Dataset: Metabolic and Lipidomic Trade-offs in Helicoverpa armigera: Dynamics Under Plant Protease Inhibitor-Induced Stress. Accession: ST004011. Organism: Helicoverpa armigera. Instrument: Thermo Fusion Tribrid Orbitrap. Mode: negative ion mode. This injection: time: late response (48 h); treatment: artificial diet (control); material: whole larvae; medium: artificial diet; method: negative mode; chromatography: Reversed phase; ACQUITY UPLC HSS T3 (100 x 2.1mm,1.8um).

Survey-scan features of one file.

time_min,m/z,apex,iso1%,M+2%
6.80,527.871,9.6e3,-,-
6.80,663.250,9.5e3,-,-
6.83,591.321,2.1e4,-,-
6.83,367.247,1.4e4,-,-
6.83,393.301,1.2e4,-,-
6.83,355.322,1.2e4,-,-
6.86,478.331,2.4e4,-,-
6.86,499.364,2.1e4,-,-
6.86,551.305,1.5e4,-,-
6.86,475.328,1.4e4,-,-
6.86,711.506,1.4e4,-,-
6.86,611.429,1.1e4,-,-
6.86,451.343,1.0e4,-,-
6.89,589.447,8.2e4,40,-
6.89,559.308,7.4e4,34,-
6.89,400.156,7.1e4,19,-
6.89,338.197,5.4e4,-,-
6.89,1020.660,5.3e4,54,19
6.89,374.132,4.5e4,-,-
6.89,494.334,4.1e4,29,-
6.89,627.295,3.7e4,29,-
6.89,514.375,3.6e4,38,-
6.89,521.914,3.5e4,-,-
6.89,381.161,3.1e4,-,-
6.89,462.320,2.9e4,20,-
6.89,442.166,2.8e4,26,-
6.89,657.422,2.8e4,34,-
6.89,353.164,2.7e4,-,-
6.89,695.283,2.7e4,36,-
6.89,236.105,2.4e4,-,-
6.89,763.270,2.2e4,-,-
6.89,1042.643,1.9e4,53,-
6.89,622.793,1.9e4,-,-
6.89,430.113,1.8e4,-,-
6.89,371.901,1.8e4,-,-
6.89,432.113,1.7e4,-,-
6.89,435.115,1.7e4,-,-
6.89,621.474,1.3e4,52,-
6.89,510.154,1.3e4,-,-
6.89,429.113,1.3e4,-,-
